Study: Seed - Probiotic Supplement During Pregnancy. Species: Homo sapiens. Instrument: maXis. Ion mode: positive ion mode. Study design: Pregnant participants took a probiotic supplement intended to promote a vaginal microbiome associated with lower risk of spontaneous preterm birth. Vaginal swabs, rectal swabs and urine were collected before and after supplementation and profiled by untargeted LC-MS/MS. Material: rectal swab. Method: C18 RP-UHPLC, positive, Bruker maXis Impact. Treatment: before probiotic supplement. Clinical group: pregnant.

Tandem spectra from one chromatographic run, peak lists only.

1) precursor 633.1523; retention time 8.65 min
[268.9950,2]|[281.0506,1]|[299.0499,1]|[355.0690,2]|[356.0687,2]|[357.0623,3]|[373.0942,1]|[431.0860,2]|[630.4678,1]|[631.4301,2]|[633.1511,100]

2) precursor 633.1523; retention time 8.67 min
[223.0677,2]|[224.0613,1]|[299.0620,1]|[355.0693,2]|[356.0721,1]|[357.0660,2]|[374.0880,1]|[633.1516,100]

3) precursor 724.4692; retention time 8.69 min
[337.0969,8]|[722.4998,5]|[724.4667,100]

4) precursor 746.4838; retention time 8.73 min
[365.1358,4]|[725.8350,8]|[743.4720,3]|[746.4839,100]

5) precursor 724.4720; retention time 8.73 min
[187.0945,4]|[284.8162,6]|[593.3217,4]|[621.3265,5]|[724.4689,100]

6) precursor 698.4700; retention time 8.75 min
[337.1107,2]|[698.4690,100]

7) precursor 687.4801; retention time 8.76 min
[81.0296,5]|[115.0733,24]|[117.0886,4]|[311.1785,8]|[329.1904,4]|[369.2372,4]|[387.2383,14]|[445.2819,7]|[447.2939,4]|[503.3158,7]|[505.3296,5]|[563.3751,4]|[619.4066,6]|[661.4575,6]|[684.4550,100]|[684.9545,77]|[685.4562,46]|[685.9532,9]

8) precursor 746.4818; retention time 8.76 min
[184.8874,5]|[365.1361,6]|[658.9363,5]|[744.5092,5]|[746.4801,100]

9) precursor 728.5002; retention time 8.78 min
[337.1048,1]|[724.9723,14]|[725.4905,24]|[725.8333,21]|[725.9738,4]|[726.1663,17]|[726.5033,6]|[726.8302,5]|[728.4999,100]

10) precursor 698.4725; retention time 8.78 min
[337.1043,7]|[698.4684,100]

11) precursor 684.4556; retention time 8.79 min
[87.0410,1]|[115.0742,2]|[366.1423,2]|[387.2331,2]|[661.4567,4]|[661.9585,3]|[680.9387,11]|[681.4424,10]|[681.9437,3]|[684.4552,100]

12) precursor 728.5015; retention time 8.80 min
[184.8888,1]|[337.1059,1]|[724.9687,3]|[725.4931,10]|[725.8303,10]|[725.9766,2]|[726.1656,10]|[726.3067,1]|[726.4986,5]|[726.8358,2]|[728.4995,100]

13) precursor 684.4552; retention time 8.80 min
[295.0079,2]|[337.1030,1]|[447.7133,1]|[632.4229,2]|[661.4540,6]|[661.9518,2]|[662.4627,2]|[680.4435,2]|[680.9418,17]|[681.4399,8]|[681.9484,3]|[682.4573,2]|[684.4543,100]

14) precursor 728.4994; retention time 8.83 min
[724.9666,1]|[725.4968,6]|[725.8303,7]|[726.1672,4]|[726.5034,2]|[726.8398,1]|[728.4997,100]

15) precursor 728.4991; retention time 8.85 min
[337.1021,1]|[725.4996,4]|[725.8326,4]|[726.1686,4]|[726.5019,2]|[726.8355,1]|[728.4998,100]

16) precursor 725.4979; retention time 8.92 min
[337.1058,6]|[667.3375,11]|[719.6006,5]|[722.4125,7]|[723.3959,28]|[725.4982,100]

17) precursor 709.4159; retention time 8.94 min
[99.0763,3]|[108.0830,3]|[115.0733,4]|[117.0881,10]|[137.1045,3]|[157.1203,6]|[166.1265,3]|[175.1298,7]|[233.1689,5]|[365.1380,8]|[366.1368,2]|[579.2711,4]|[580.2776,3]|[597.3099,2]|[651.3490,3]|[652.3384,3]|[653.3511,10]|[654.3539,3]|[661.9437,4]|[662.9570,2]|[706.4692,45]|[706.9719,27]|[707.1779,3]|[707.4029,26]|[707.4736,24]|[709.4159,100]

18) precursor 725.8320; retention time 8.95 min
[337.0985,4]|[555.2139,3]|[611.2809,5]|[667.3332,14]|[668.3359,4]|[669.3348,3]|[723.3942,63]|[723.5253,3]|[725.8304,100]

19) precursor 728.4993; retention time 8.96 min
[337.1060,3]|[725.4066,2]|[725.4980,43]|[725.6335,1]|[725.8336,45]|[726.1664,33]|[726.3549,1]|[726.4946,17]|[726.8283,8]|[726.9826,3]|[728.4976,100]

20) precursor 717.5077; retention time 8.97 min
[115.0738,24]|[117.0874,8]|[233.1751,7]|[329.1899,7]|[331.2054,10]|[351.7275,6]|[380.2443,11]|[387.2357,11]|[389.2542,12]|[409.2706,9]|[438.2910,14]|[447.2910,11]|[467.3052,12]|[496.3272,13]|[496.8309,5]|[503.3099,5]|[505.3338,8]|[525.3521,6]|[563.3830,8]|[621.4153,7]|[622.4207,6]|[679.4678,5]|[690.9753,13]|[713.9760,100]|[714.4786,81]|[714.5636,6]|[714.9778,27]|[715.4767,13]

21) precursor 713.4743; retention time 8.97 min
[115.0737,6]|[117.0898,4]|[137.1058,3]|[157.1090,2]|[175.1302,3]|[185.1137,2]|[233.1694,2]|[284.8156,2]|[313.1937,3]|[387.2309,3]|[389.2522,2]|[409.7747,2]|[438.2891,2]|[445.2759,3]|[446.2816,2]|[447.2913,2]|[503.3205,3]|[505.3358,2]|[525.3476,2]|[679.4597,2]|[690.4651,3]|[690.9847,2]|[691.4817,2]|[709.9634,2]|[710.4717,2]|[710.5315,2]|[711.4331,2]|[713.4741,100]

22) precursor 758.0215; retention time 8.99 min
[284.8079,2]|[344.7750,1]|[728.5038,1]|[758.0214,100]

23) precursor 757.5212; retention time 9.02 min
[365.1388,1]|[757.5206,100]

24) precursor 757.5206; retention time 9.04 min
[756.5111,2]|[757.0132,2]|[757.3277,1]|[757.5203,100]|[757.8741,1]

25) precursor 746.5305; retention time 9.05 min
[115.0738,24]|[117.0887,63]|[157.1005,33]|[157.1192,30]|[175.1315,61]|[186.1228,22]|[215.1400,13]|[233.1739,38]|[313.1970,26]|[331.2068,29]|[371.2392,15]|[389.2515,74]|[390.2490,21]|[445.2796,25]|[447.2920,100]|[448.2936,18]|[503.3200,21]|[505.3372,69]|[506.3408,23]|[561.3613,15]|[563.3763,70]|[564.3796,19]|[621.4205,55]|[622.4258,25]|[679.4596,49]|[680.4623,24]|[737.5007,41]|[738.5068,15]

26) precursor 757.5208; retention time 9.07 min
[756.5115,4]|[757.0123,4]|[757.5210,100]

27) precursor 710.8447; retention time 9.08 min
[81.0285,47]|[87.0408,54]|[99.0799,65]|[108.0839,66]|[117.0892,86]|[137.1047,93]|[175.1299,69]|[233.1767,63]|[365.1408,100]|[366.1359,68]|[447.2852,55]|[505.3440,71]|[563.3768,59]|[707.4272,43]|[708.1863,41]|[708.5029,42]|[709.1692,75]

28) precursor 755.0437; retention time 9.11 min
[117.0894,68]|[184.8849,44]|[337.0997,43]|[365.1354,43]|[447.2923,100]|[505.3334,49]|[563.3727,64]|[621.4161,71]|[679.4871,44]|[750.2537,44]|[753.4752,42]

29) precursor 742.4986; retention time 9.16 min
[87.0404,3]|[115.0731,13]|[117.0894,6]|[157.1195,5]|[173.1152,4]|[175.1345,5]|[186.1199,3]|[311.1812,5]|[329.1970,4]|[331.2083,3]|[369.2274,3]|[387.2345,9]|[389.2490,13]|[445.2732,9]|[447.2926,9]|[503.3185,8]|[505.3338,4]|[561.3685,4]|[563.3778,5]|[564.3830,2]|[619.4036,5]|[621.4321,6]|[677.4408,4]|[679.4680,9]|[680.4670,3]|[735.4864,3]|[737.4998,5]|[742.4963,100]

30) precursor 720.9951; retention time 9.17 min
[244.1668,21]|[284.8143,24]|[337.1033,31]|[342.2176,22]|[351.2206,48]|[371.2412,23]|[380.2458,38]|[389.2493,67]|[408.2560,26]|[409.2658,53]|[438.2876,100]|[438.7929,34]|[447.2971,28]|[467.3056,77]|[467.8123,27]|[468.3092,37]|[496.3273,50]|[496.8317,33]|[505.3274,25]|[525.3557,56]|[525.8661,23]|[554.3718,48]|[583.8984,26]|[603.4100,21]|[612.4168,21]|[621.4199,27]|[717.4816,23]|[720.9846,91]
